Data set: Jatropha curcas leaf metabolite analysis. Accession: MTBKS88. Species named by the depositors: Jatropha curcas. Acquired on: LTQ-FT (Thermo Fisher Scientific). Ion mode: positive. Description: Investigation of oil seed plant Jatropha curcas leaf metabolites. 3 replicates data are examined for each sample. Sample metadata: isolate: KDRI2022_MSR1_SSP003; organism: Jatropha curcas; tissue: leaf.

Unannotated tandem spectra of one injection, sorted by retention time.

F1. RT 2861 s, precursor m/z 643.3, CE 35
mz           Abundance
-------------------------
216.8        47
343.5        63
507.0        66
530.5        73
544.2        67
544.8        42
553.3        52
556.6        141
557.4        130
567.3        73
574.7        87
596.8        42
599.5        50
607.3        64
611.3        999
615.5        93
624.5        48
625.4        269

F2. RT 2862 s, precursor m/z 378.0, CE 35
mz           Abundance
-------------------------
310.0        999

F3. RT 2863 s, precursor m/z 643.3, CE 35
mz           Abundance
-------------------------
487.5        49
523.6        44
544.3        69
551.2        42
552.7        53
553.4        76
557.1        303
574.8        42
583.2        110
611.3        999
612.3        76
615.4        150
624.3        178
625.2        330

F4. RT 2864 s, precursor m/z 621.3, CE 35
mz           Abundance
-------------------------
533.3        50
561.3        999
562.3        98
589.2        93
593.3        284

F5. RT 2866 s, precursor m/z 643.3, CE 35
mz           Abundance
-------------------------
544.2        41
552.3        60
556.0        68
557.2        176
567.1        50
574.8        101
583.4        192
597.2        42
610.7        59
611.3        999
612.3        64
615.4        178
624.2        134
625.3        180

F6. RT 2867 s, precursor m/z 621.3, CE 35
mz           Abundance
-------------------------
533.3        49
561.3        999
562.3        95
589.3        101
593.3        288

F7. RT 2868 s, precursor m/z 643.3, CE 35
mz           Abundance
-------------------------
438.9        40
506.6        70
541.4        45
544.4        199
552.0        45
556.0        101
557.3        263
574.7        41
583.3        92
596.9        62
611.3        999
612.4        102
615.3        223
624.2        82
625.2        269
626.4        49

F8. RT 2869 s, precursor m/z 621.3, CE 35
mz           Abundance
-------------------------
533.3        53
561.3        999
562.3        91
589.2        102
593.3        296

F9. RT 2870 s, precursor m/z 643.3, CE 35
mz           Abundance
-------------------------
506.8        80
529.2        52
544.4        101
552.3        102
553.4        68
556.3        104
557.2        255
567.4        52
574.6        58
583.6        107
597.1        77
611.2        999
612.2        129
615.3        122
625.2        282

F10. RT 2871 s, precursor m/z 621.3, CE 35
mz           Abundance
-------------------------
533.3        50
561.3        999
562.3        68
589.3        100
593.3        278

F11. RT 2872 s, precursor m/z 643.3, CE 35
mz           Abundance
-------------------------
544.6        72
551.2        85
552.2        55
557.0        282
557.7        56
558.5        41
574.7        57
583.3        189
611.3        999
612.3        125
615.3        179
624.7        60
625.4        210
626.6        127

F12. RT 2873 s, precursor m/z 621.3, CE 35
mz           Abundance
-------------------------
533.3        54
561.3        999
562.3        77
589.3        95
593.3        281

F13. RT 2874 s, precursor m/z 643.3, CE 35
mz           Abundance
-------------------------
526.3        41
544.5        94
551.2        49
553.4        71
556.3        78
557.2        280
574.9        41
582.8        52
583.4        81
596.9        63
603.2        45
611.2        999
612.2        57
615.2        130
623.9        49
625.2        225
627.7        69

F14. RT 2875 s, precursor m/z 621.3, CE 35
mz           Abundance
-------------------------
533.3        50
561.3        999
562.3        82
589.3        98
593.3        265

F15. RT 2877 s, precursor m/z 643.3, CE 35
mz           Abundance
-------------------------
506.8        86
551.3        64
557.2        382
567.4        69
574.7        91
581.5        50
582.4        110
583.3        264
611.3        999
612.2        52
614.6        54
615.4        144
624.3        117
625.4        233

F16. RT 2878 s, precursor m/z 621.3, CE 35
mz           Abundance
-------------------------
533.3        49
561.2        999
562.3        77
589.3        100
593.3        277

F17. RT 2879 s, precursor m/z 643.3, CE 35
mz           Abundance
-------------------------
514.5        45
551.2        46
552.3        66
556.6        69
557.3        229
582.4        180
583.3        128
599.3        44
611.2        999
612.2        79
615.3        137
625.1        356

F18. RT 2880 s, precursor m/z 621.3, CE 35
mz           Abundance
-------------------------
533.3        52
561.3        999
562.3        89
589.3        106
593.3        285

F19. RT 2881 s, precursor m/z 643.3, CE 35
mz           Abundance
-------------------------
470.8        45
506.8        82
515.3        40
516.9        75
542.1        61
544.8        47
556.2        46
557.3        138
567.4        77
582.4        91
583.3        129
611.3        999
612.2        93
615.1        107
624.7        93
625.4        246
626.3        41

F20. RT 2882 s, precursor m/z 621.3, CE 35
mz           Abundance
-------------------------
533.3        44
561.3        999
562.3        101
589.3        102
593.3        272

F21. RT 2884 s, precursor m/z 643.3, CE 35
mz           Abundance
-------------------------
516.8        43
552.2        97
557.4        173
558.3        42
582.3        75
583.2        206
611.1        999
612.3        221
615.3        95
625.3        239

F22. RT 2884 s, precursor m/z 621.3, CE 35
mz           Abundance
-------------------------
533.3        47
561.3        999
562.3        80
589.3        108
593.3        284

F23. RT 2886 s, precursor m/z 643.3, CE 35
mz           Abundance
-------------------------
413.9        48
506.9        99
524.5        63
553.3        58
555.2        43
556.4        79
557.3        192
574.9        64
582.3        76
583.3        256
596.9        60
606.8        47
611.3        999
612.4        58
615.3        170
624.7        125
625.5        470

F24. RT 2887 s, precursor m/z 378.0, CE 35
mz           Abundance
-------------------------
310.0        999

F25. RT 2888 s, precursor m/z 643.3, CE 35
mz           Abundance
-------------------------
438.9        49
478.3        73
506.6        168
552.3        51
555.3        183
557.2        222
574.8        44
583.2        900
597.1        138
611.2        999
612.1        69
615.3        353
624.4        52
625.3        367
626.3        77

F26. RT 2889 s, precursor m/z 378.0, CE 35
mz           Abundance
-------------------------
310.0        999

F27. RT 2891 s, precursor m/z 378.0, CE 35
mz           Abundance
-------------------------
310.0        999

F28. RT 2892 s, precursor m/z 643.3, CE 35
mz           Abundance
-------------------------
555.3        124
556.7        52
574.8        48
583.2        999
611.2        266
615.3        236
625.3        180

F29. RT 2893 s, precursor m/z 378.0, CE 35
mz           Abundance
-------------------------
310.0        999

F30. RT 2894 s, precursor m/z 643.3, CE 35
mz           Abundance
-------------------------
555.2        136
583.2        999
611.3        142
615.1        229
625.2        97

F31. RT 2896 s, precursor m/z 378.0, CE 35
mz           Abundance
-------------------------
309.9        999

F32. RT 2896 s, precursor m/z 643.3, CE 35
mz           Abundance
-------------------------
555.3        130
583.3        999
611.2        142
615.2        191
625.1        99

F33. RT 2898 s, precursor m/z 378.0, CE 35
mz           Abundance
-------------------------
310.0        999

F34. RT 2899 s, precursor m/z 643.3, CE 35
mz           Abundance
-------------------------
555.3        169
583.3        999
611.3        127
615.2        218
625.3        145

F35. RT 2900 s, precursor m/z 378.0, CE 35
mz           Abundance
-------------------------
309.9        999

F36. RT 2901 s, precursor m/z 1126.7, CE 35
mz           Abundance
-------------------------
996.6        79
997.7        55
1039.6       42
1066.7       152
1067.7       999
1068.6       808
1107.6       262
1108.6       234

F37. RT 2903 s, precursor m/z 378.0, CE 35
mz           Abundance
-------------------------
310.0        999

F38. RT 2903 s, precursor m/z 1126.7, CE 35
mz           Abundance
-------------------------
996.6        47
997.6        67
1066.8       82
1067.7       495
1068.6       999
1098.8       40
1107.6       118
1108.6       279

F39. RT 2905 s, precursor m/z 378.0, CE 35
mz           Abundance
-------------------------
310.0        999

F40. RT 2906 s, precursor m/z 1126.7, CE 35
mz           Abundance
-------------------------
996.7        84
997.6        61
1039.7       44
1067.1       420
1067.7       999
1068.6       997
1107.7       299
1108.6       296

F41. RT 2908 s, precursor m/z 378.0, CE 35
mz           Abundance
-------------------------
310.0        999

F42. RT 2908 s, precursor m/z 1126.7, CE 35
mz           Abundance
-------------------------
996.6        74
997.6        61
1039.8       46
1066.7       160
1067.7       999
1068.6       889
1107.6       232
1108.6       282

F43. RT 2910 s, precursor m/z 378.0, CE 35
mz           Abundance
-------------------------
310.0        999

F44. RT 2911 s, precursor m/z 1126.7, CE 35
mz           Abundance
-------------------------
996.6        67
1067.6       999
1068.6       535
1107.6       228
1108.7       165

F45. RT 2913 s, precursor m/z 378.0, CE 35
mz           Abundance
-------------------------
310.0        999

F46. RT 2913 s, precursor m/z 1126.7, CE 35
mz           Abundance
-------------------------
996.6        67
997.6        49
1067.5       999
1068.6       839
1107.6       213
1108.6       226

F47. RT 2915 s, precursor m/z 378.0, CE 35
mz           Abundance
-------------------------
310.0        999

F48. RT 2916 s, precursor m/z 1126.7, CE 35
mz           Abundance
-------------------------
996.6        67
997.6        56
1066.8       205
1067.7       999
1068.6       918
1107.7       267
1108.6       264

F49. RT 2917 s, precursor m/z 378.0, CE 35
mz           Abundance
-------------------------
310.0        999

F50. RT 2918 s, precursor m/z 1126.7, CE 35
mz           Abundance
-------------------------
996.7        49
997.6        64
1040.6       48
1067.1       218
1067.8       646
1068.7       999
1107.7       134
1108.7       322

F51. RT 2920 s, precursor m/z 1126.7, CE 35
mz           Abundance
-------------------------
996.6        65
997.6        63
1066.9       170
1067.7       999
1068.6       984
1107.6       234
1108.6       276

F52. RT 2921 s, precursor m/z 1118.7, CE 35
mz           Abundance
-------------------------
443.3        55
583.4        333
584.1        49
616.6        70
722.7        66
734.6        56
741.5        59
812.6        80
813.3        89
820.5        71
821.1        176
829.5        999
830.3        84
857.8        59
996.4        113
1058.4       90
1075.5       81
1080.3       82

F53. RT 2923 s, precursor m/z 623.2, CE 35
mz           Abundance
-------------------------
199.0        104
229.0        122
271.0        836
289.1        473
323.2        87
345.0        999
346.1        62
379.2        42
411.2        225
562.3        104
563.4        46
567.2        41
605.3        74

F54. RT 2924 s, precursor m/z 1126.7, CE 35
mz           Abundance
-------------------------
996.6        76
997.6        46
1039.7       43
1066.9       188
1067.7       999
1068.6       792
1107.7       254
1108.6       213

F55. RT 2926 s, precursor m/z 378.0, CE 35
mz           Abundance
-------------------------
310.0        999

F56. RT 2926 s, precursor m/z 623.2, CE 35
mz           Abundance
-------------------------
199.0        108
228.9        125
271.1        812
272.1        42
289.0        505
323.3        93
345.0        999
346.1        78
379.2        58
411.3        240
562.3        129
567.3        71
605.4        91

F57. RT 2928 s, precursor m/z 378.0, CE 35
mz           Abundance
-------------------------
310.0        999

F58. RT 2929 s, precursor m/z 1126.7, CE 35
mz           Abundance
-------------------------
996.7        75
997.7        55
1066.9       171
1067.7       999
1068.6       908
1098.7       43
1107.6       274
1108.7       260

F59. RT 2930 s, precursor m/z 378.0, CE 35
mz           Abundance
-------------------------
309.9        999

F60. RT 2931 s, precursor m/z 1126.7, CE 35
mz           Abundance
-------------------------
996.7        67
997.6        49
1066.9       178
1067.7       999
1068.6       730
1097.6       41
1107.6       288
1108.6       215

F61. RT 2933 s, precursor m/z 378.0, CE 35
mz           Abundance
-------------------------
310.0        999

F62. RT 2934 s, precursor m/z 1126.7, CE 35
mz           Abundance
-------------------------
996.7        63
997.7        61
1040.7       42
1066.8       117
1067.8       877
1068.7       999
1098.6       46
1107.6       196
1108.6       311

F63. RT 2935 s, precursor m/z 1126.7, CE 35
mz           Abundance
-------------------------
996.6        77
997.7        57
1066.6       119
1067.7       999
1068.6       847
1107.6       240
1108.7       235

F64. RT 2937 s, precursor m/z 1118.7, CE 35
mz           Abundance
-------------------------
540.4        100
561.2        149
583.4        213
617.2        74
649.4        87
710.5        181
829.5        999
830.2        186
831.0        74
844.2        90
857.2        64
948.1        106
978.8        90
1059.0       69
1060.6       282
1075.6       71
1080.1       99
1100.9       329

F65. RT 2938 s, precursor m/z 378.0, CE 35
mz           Abundance
-------------------------
310.0        999

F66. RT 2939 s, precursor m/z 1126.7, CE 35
mz           Abundance
-------------------------
996.6        88
997.6        70
1040.6       42
1066.9       174
1067.7       996
1068.6       999
1107.7       263
1108.6       266

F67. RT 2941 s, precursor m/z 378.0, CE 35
mz           Abundance
-------------------------
310.0        999

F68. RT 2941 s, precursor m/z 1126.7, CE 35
mz           Abundance
-------------------------
996.6        66
1066.6       107
1067.7       999
1068.6       692
1107.6       235
1108.7       200

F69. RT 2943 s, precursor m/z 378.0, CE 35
mz           Abundance
-------------------------
310.0        999

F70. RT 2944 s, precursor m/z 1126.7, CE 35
mz           Abundance
-------------------------
996.6        49
997.7        72
1067.1       246
1067.8       724
1068.7       999
1107.6       167
1108.6       317

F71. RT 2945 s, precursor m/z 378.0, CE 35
mz           Abundance
-------------------------
310.0        999

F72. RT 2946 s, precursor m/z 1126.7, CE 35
mz           Abundance
-------------------------
996.6        75
997.7        59
1066.9       164
1067.7       999
1068.6       823
1107.7       232
1108.6       225

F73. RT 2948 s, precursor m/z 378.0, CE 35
mz           Abundance
-------------------------
310.0        999

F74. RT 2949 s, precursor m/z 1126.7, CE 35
mz           Abundance
-------------------------
996.6        69
997.6        62
1066.9       128
1067.7       800
1068.6       999
1107.6       209
1108.6       293
